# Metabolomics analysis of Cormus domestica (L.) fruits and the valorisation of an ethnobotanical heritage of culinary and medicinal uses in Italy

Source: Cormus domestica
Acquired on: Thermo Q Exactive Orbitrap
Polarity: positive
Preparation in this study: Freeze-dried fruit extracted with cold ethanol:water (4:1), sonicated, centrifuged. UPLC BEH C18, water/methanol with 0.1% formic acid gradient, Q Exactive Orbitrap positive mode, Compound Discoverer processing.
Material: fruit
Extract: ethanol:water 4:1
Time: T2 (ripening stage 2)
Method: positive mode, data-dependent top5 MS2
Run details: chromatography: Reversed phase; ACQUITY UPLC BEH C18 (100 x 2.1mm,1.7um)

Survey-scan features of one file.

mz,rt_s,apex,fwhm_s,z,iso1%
257.1382,277,6.9e5,3,-,-
269.1359,278,7.5e6,4,-,-
295.1152,278,3.9e6,4,-,-
345.1519,278,2.4e6,5,-,-
265.1411,278,1.1e6,5,-,-
277.1045,278,1.1e6,3,-,-
169.0497,278,9.4e5,4,-,-
272.1492,278,8.0e5,3,-,-
159.1015,279,4.5e6,4,-,-
375.1260,279,3.9e6,4,-,-
107.0854,279,3.8e6,21,1,10
177.1120,279,2.4e6,3,-,-
370.1706,279,2.3e6,3,-,-
407.2627,279,1.8e6,3,-,-
290.1598,279,1.6e6,3,-,-
335.1336,279,1.2e6,3,-,-
318.1911,279,1.1e6,3,-,-
299.1828,279,1.0e6,20,-,-
385.2808,279,8.6e5,3,-,-
196.0965,279,7.7e5,3,-,-
169.1222,279,7.1e6,8,1,12
151.1116,279,4.0e6,18,1,10
225.1484,279,3.9e6,4,-,-
250.2012,279,3.6e6,3,-,-
149.0960,279,3.2e6,3,-,-
435.1835,279,3.0e6,3,-,-
209.1534,279,3.0e6,10,-,-
135.1167,279,2.9e6,4,-,-
163.1116,279,2.1e6,3,-,-
411.1991,279,2.1e6,3,-,-
189.1273,279,2.0e6,3,-,-
161.1323,279,2.0e6,3,-,-
430.2282,279,1.7e6,3,-,-
157.1222,279,1.4e6,6,-,-
425.1570,279,1.4e6,3,-,-
119.0855,279,1.3e6,5,-,-
95.0854,279,1.2e6,5,-,-
289.0959,279,1.1e6,3,-,-
352.2328,279,1.1e6,4,-,-
419.2250,279,9.4e5,4,-,-
243.0992,279,9.1e5,6,-,-
205.1434,279,9.0e5,4,-,-
222.1698,279,7.6e5,5,-,-
179.1429,279,7.3e5,3,-,-
165.1273,279,7.0e5,3,-,-
393.2093,280,5.1e6,3,1,17
388.2539,280,3.5e6,3,-,-
469.1679,280,3.4e6,3,1,27
464.2125,280,2.2e6,3,-,-
415.1936,280,1.8e6,7,1,24
183.0652,280,7.7e5,4,-,-
294.1911,281,4.2e6,4,-,-
306.1910,281,3.2e6,3,-,-
278.1598,281,2.6e6,3,-,-
407.1886,281,1.5e6,3,-,-
287.0890,281,1.3e6,4,-,-
421.1678,281,1.3e6,4,-,-
416.2123,281,1.2e6,3,-,-
402.2332,281,1.1e6,3,-,-
355.1022,282,3.3e6,4,-,-
356.2542,282,1.7e6,5,-,-
215.1252,283,4.6e6,18,1,10
251.0888,283,4.6e6,3,-,-
196.0027,283,2.7e6,192,-,-
410.2624,283,2.6e6,4,1,24
378.2361,283,2.2e6,5,1,20
274.1648,283,1.9e6,4,-,-
246.1335,283,9.5e5,4,-,-
181.0286,283,8.3e5,198,-,-
267.1565,283,7.0e5,3,-,-
249.1103,283,5.3e6,5,1,12
115.0388,283,2.6e6,3,-,-
272.1855,283,2.1e6,5,-,-
244.1542,283,1.9e6,4,-,-
153.0337,283,1.1e6,217,-,-
287.1488,284,3.3e6,3,-,-
277.1046,284,3.2e6,3,-,-
325.1393,284,2.1e6,3,-,-
300.1802,284,1.7e6,3,-,-
272.1491,284,1.5e6,3,-,-
509.1741,284,1.5e6,3,-,-
221.1145,284,1.3e6,6,-,-
417.2091,284,9.8e5,6,-,-
329.1569,285,6.2e6,4,1,17
411.1987,285,2.7e6,4,-,-
136.9894,285,2.1e6,216,-,-
213.1094,285,1.9e6,3,-,-
285.1308,285,1.5e6,5,-,-
263.0889,285,1.3e6,4,-,-
127.1116,285,1.3e6,6,-,-
145.1222,285,9.7e5,4,-,-
241.1067,285,8.1e5,4,-,-
389.2168,286,1.6e6,3,-,-
321.1308,286,6.8e5,5,-,-
191.1640,287,7.0e6,3,-,-
353.1569,287,3.4e6,4,-,-
155.1429,287,3.1e6,3,-,-
115.0389,287,2.7e6,8,-,-
137.1324,287,1.8e6,3,-,-
391.1727,287,1.2e6,3,-,-
357.1519,287,7.9e5,6,-,-
593.2200,287,7.3e5,3,-,-
235.0939,287,1.9e6,4,-,-
229.1043,287,1.7e6,3,-,-
259.0707,288,1.4e6,5,-,-
281.1359,288,8.2e5,23,-,-
265.1409,288,7.0e5,4,-,-
191.0677,289,4.1e6,4,-,-
306.1910,289,3.5e6,4,-,-
278.1597,289,2.8e6,4,-,-
265.1045,289,2.4e6,5,-,-
288.1804,289,1.1e6,5,-,-
413.1780,289,1.1e6,4,-,-
135.9817,289,1.1e6,218,-,-
260.1491,289,1.0e6,4,-,-
232.1542,289,9.9e5,5,-,-
209.0782,290,7.2e6,4,1,9
269.1358,290,4.6e6,4,1,12
277.1045,290,2.6e6,4,-,-
505.2252,290,1.9e6,6,1,23
299.0890,290,1.3e6,3,-,-
204.1229,290,1.2e6,4,-,-
293.1358,290,1.2e6,9,-,-
345.1154,291,1.6e6,3,-,-
340.1601,291,1.2e6,3,-,-
409.1830,291,8.7e5,3,-,-
183.0624,291,8.7e5,5,-,-
389.1779,291,6.8e5,3,-,-
252.0864,292,1.1e6,3,-,-
207.0989,292,5.4e6,4,1,11
227.0887,292,4.8e6,3,-,-
183.0987,292,3.8e6,3,1,9
167.1066,292,3.3e6,6,1,9
111.0803,292,3.0e6,4,-,-
244.1542,292,2.8e6,4,-,-
279.1202,292,2.6e6,4,-,-
125.0960,292,2.4e6,4,-,-
417.2092,292,2.2e6,8,1,22
230.1749,292,1.9e6,3,-,-
297.1308,292,1.9e6,11,-,-
205.1069,292,1.5e6,3,-,-
187.0964,292,1.5e6,6,-,-
173.0812,292,1.3e6,3,-,-
302.1961,292,1.1e6,4,-,-
271.1517,292,8.3e5,14,-,-
221.0782,293,6.8e6,4,1,12
211.1305,293,6.1e6,4,-,-
274.2011,293,5.1e6,3,1,14
139.0752,293,4.8e6,5,1,9
285.1308,293,3.3e6,5,1,14
153.1272,293,3.2e6,4,-,-
246.1699,293,2.7e6,3,-,-
135.1167,293,2.6e6,4,-,-
229.1434,293,1.3e6,5,-,-
147.1167,293,1.1e6,3,-,-
171.1378,293,1.1e6,15,-,-
193.1225,293,8.9e5,5,-,-
373.1831,294,6.0e6,4,1,17
223.0938,294,3.0e6,5,-,-
239.0888,294,2.2e6,13,-,-
297.1672,294,1.2e6,10,-,-
229.0858,294,1.0e6,4,-,-
116.1069,295,1.5e6,4,-,-
411.1987,295,1.0e6,3,-,-
217.1067,295,9.5e5,11,-,-
227.1639,295,7.4e5,4,-,-
251.0888,296,4.6e6,4,-,-
253.1408,296,2.9e6,3,-,-
211.0936,296,1.8e6,4,-,-
253.1044,296,1.7e6,12,-,-
199.1303,296,1.3e6,6,-,-
147.0439,296,6.8e5,7,-,-
437.2355,296,3.2e6,3,-,-
432.2801,296,2.8e6,3,-,-
246.1334,296,2.2e6,4,-,-
229.1070,296,2.0e6,4,-,-
292.2306,296,1.7e6,3,-,-
465.1941,296,1.5e6,3,-,-
209.1534,296,1.2e6,4,-,-
303.2216,296,9.4e5,3,-,-
109.1011,297,4.1e6,5,1,8
469.2277,297,3.4e6,3,1,22
411.1624,297,2.6e6,4,-,-
127.1116,297,2.1e6,5,-,-
227.0887,297,1.9e6,4,-,-
311.1941,297,1.6e6,3,-,-
460.2385,297,1.2e6,3,-,-
307.1750,297,9.6e5,3,-,-
114.0913,298,5.2e6,4,-,-
257.1721,298,2.1e6,8,1,15
260.2331,298,1.7e6,3,-,-
253.1312,298,9.7e5,3,-,-
235.1902,298,9.5e5,7,-,-
199.1691,298,7.6e5,11,-,-
211.1330,299,2.0e6,4,-,-
274.2011,299,1.4e6,4,-,-
353.1568,299,1.3e6,4,-,-
471.3539,299,9.5e5,3,-,-
266.1597,299,9.4e5,4,-,-
210.1099,300,5.8e6,3,-,-
170.1174,300,5.2e6,3,-,-
294.1911,300,4.3e6,4,1,15
415.1935,300,3.0e6,3,-,-
188.1280,300,2.9e6,3,-,-
115.0389,300,2.9e6,15,-,-
197.1174,300,2.6e6,4,-,-
277.1045,300,2.3e6,4,-,-
255.1225,300,1.8e6,5,-,-
287.0890,300,1.4e6,4,-,-
181.1221,300,1.1e6,5,-,-
231.1589,300,1.1e6,4,-,-
291.1199,300,1.0e6,6,-,-
202.1436,300,7.9e5,4,-,-
300.1799,300,7.5e5,6,-,-
400.2175,300,5.6e6,3,1,17
375.1987,300,5.5e6,4,1,17
163.0388,300,4.0e6,3,-,-
597.1425,300,3.2e6,3,1,29
302.1961,300,2.7e6,6,1,17
131.0338,300,2.6e6,3,-,-
195.0652,300,2.4e6,3,-,-
593.2199,300,1.8e6,2,-,-
215.0549,300,1.8e6,3,-,-
209.0780,300,1.6e6,4,-,-
592.1870,300,1.3e6,3,-,-
353.2168,300,1.2e6,3,-,-
191.1640,300,1.2e6,5,-,-
299.1828,300,1.0e6,3,-,-
467.1433,300,1.0e6,3,-,-
221.1144,300,7.8e5,4,-,-
279.1202,301,6.4e6,6,1,14
313.0793,301,5.2e6,4,-,-
274.1648,301,3.5e6,9,1,15
257.1382,301,1.4e6,5,-,-
343.1362,301,7.0e5,3,-,-
207.1378,302,3.4e6,6,1,15
247.1303,302,1.7e6,6,-,-
313.1620,303,5.9e6,4,1,14
273.0756,303,2.1e6,3,-,-
457.1103,303,1.6e6,6,1,24
394.2433,303,1.4e6,3,-,-
563.2097,304,7.4e6,6,1,29
169.1222,304,6.5e6,4,1,12
151.1116,304,5.3e6,4,-,-
285.1308,304,4.6e6,4,1,12
133.1010,304,3.4e6,4,-,-
387.1414,304,2.7e6,3,-,-
331.1539,304,2.1e6,3,-,-
194.0699,304,1.4e6,3,-,-
308.2066,304,8.1e5,4,-,-
558.2543,304,7.6e5,4,-,-
267.1678,304,6.7e5,5,-,-
251.1252,304,4.1e6,4,-,-
274.2011,304,1.4e6,4,-,-
299.1467,304,7.5e5,5,-,-
307.1151,304,7.4e5,6,-,-
491.2097,304,7.0e5,3,-,-
264.1441,305,4.1e6,11,-,-
435.1284,305,2.8e6,6,1,20
143.0337,305,2.0e6,19,-,-
257.0420,305,1.2e6,11,-,-
123.0439,305,1.1e6,6,-,-
299.1828,306,3.3e6,4,-,-
455.1313,306,2.0e6,3,-,-
237.1097,306,1.7e6,5,-,-
501.1274,306,8.2e5,3,-,-
219.1006,307,2.0e6,4,-,-
357.1518,307,1.6e6,5,-,-
213.1458,308,4.7e6,3,-,-
341.1570,308,4.1e6,6,1,18
278.2114,308,3.8e6,3,-,-
173.1535,308,3.7e6,3,-,-
279.1202,308,2.5e6,4,1,16
331.1725,308,2.5e6,4,-,-
146.0599,308,1.6e6,4,-,-
355.1725,308,1.5e6,7,1,18
155.1429,308,1.2e6,4,-,-
302.1961,308,1.2e6,4,-,-
225.1097,308,1.1e6,8,-,-
295.1151,308,1.1e6,9,-,-
274.1647,308,9.8e5,4,-,-
336.2015,308,8.2e5,3,-,-
129.1272,308,6.8e5,5,-,-
283.1515,309,3.6e6,4,1,15
405.1729,309,3.2e6,4,-,-
379.0997,309,1.5e6,4,-,-
400.2175,309,1.2e6,3,-,-
223.0939,309,7.1e6,4,1,11
197.1172,309,3.6e6,5,1,12
183.1015,309,2.8e6,8,-,-
218.1385,309,2.6e6,4,-,-
137.0960,309,1.6e6,6,-,-
215.1278,309,1.5e6,4,-,-
201.1121,309,1.3e6,5,-,-
246.1698,309,1.1e6,5,-,-
294.1911,310,4.9e6,4,1,13
481.2616,310,2.3e6,3,-,-
476.3063,310,1.9e6,3,-,-
239.0887,310,1.8e6,4,-,-
415.1936,310,1.5e6,4,-,-
266.1597,310,1.4e6,4,-,-
165.0911,310,9.6e5,22,-,-
287.0891,310,9.0e5,3,-,-
387.1988,310,9.0e5,15,-,-
231.1589,310,6.7e5,6,-,-
273.0756,311,3.0e6,3,-,-
457.1102,311,2.5e6,3,-,-
309.1307,311,1.8e6,6,-,-
509.2202,311,1.5e6,3,-,-
495.2420,311,1.5e6,4,-,-
162.9915,311,1.3e6,66,-,-
504.2647,311,1.2e6,3,-,-
517.2253,312,6.6e6,3,1,21
419.2249,312,3.3e6,3,-,-
512.2700,312,2.4e6,4,-,-
297.1308,312,1.7e6,5,-,-
235.1902,312,8.8e5,5,-,-
332.2066,312,7.6e5,6,-,-
411.1987,313,3.4e6,6,1,19
389.2167,313,2.7e6,4,-,-
153.1272,313,2.5e6,5,-,-
579.1706,313,2.3e6,3,-,-
364.1964,313,7.3e6,3,1,17
249.1115,313,5.6e6,3,1,13
121.1010,313,3.8e6,4,-,-
211.1300,313,3.7e6,10,1,10
209.1534,313,3.4e6,6,1,13
227.1277,313,3.3e6,5,1,16
575.2094,313,2.1e6,5,-,-
435.0895,313,1.7e6,3,-,-
131.0338,313,1.4e6,4,-,-
149.0960,313,1.2e6,5,-,-
385.1256,313,1.2e6,3,-,-
520.3467,313,1.1e6,3,-,-
272.1854,313,9.9e5,5,-,-
202.1436,313,9.9e5,4,-,-
431.1223,313,9.1e5,3,-,-
191.1428,313,9.1e5,5,-,-
244.1541,313,8.9e5,5,-,-
623.2304,313,8.5e5,4,-,-
93.0698,313,7.7e5,3,-,-
227.1639,313,6.7e5,5,-,-
171.1378,314,2.4e6,6,-,-
438.2570,314,9.4e5,4,-,-
209.0810,314,7.6e5,3,-,-
213.1093,315,2.7e6,4,-,-
461.1990,315,2.4e6,4,1,20
357.1517,315,1.8e6,5,-,-
177.0544,315,1.1e6,4,-,-
172.1330,315,1.0e6,14,-,-
409.1829,315,1.0e6,4,-,-
127.1116,316,5.5e6,4,-,-
290.1961,316,4.9e6,6,1,12
324.2015,316,2.3e6,3,-,-
262.1648,316,2.1e6,7,-,-
307.1750,316,1.8e6,3,-,-
505.2040,316,1.8e6,3,-,-
345.1308,316,1.4e6,4,-,-
83.0854,316,1.1e6,4,-,-
391.1271,316,1.1e6,3,-,-
352.2327,316,1.0e6,4,-,-
145.1221,316,8.9e5,5,-,-
285.1308,317,3.8e6,4,-,-
419.2249,317,3.5e6,3,-,-
345.1518,317,2.4e6,5,-,-
439.2170,317,1.2e6,4,-,-
207.1378,317,1.1e6,5,-,-
308.2066,317,6.9e5,4,-,-
253.1044,317,1.6e6,5,-,-
219.0991,318,4.8e6,4,-,-
181.0832,318,3.1e6,4,-,-
242.1748,318,1.7e6,3,-,-
523.3464,318,1.6e6,5,1,28
159.1015,318,1.1e6,5,-,-
281.0995,318,1.0e6,4,-,-
469.3382,318,9.7e5,3,-,-
491.3201,318,8.6e5,3,-,-
313.1621,319,7.3e6,4,-,-
195.0653,319,4.3e6,4,-,-
251.0548,319,3.8e6,3,-,-
473.1780,319,3.4e6,3,-,-
225.1117,319,1.4e6,4,-,-
261.1096,319,1.0e6,6,-,-
331.1535,319,9.9e5,3,-,-
545.1991,319,8.8e5,6,-,-
256.1542,319,8.6e5,6,-,-
279.1568,319,7.8e5,6,-,-
284.1856,319,7.5e5,6,-,-
215.0548,320,7.3e6,4,-,-
233.0655,320,3.8e6,3,-,-
433.0739,320,3.0e6,3,1,20
428.1186,320,2.5e6,3,-,-
371.1674,320,2.4e6,3,-,-
413.1078,320,2.2e6,3,-,-
413.1781,320,2.1e6,4,-,-
331.1362,320,1.8e6,3,-,-
411.0919,320,1.8e6,3,-,-
141.0545,320,1.7e6,232,-,-
359.7635,320,1.7e6,3,-,-
375.1988,320,1.4e6,4,-,-
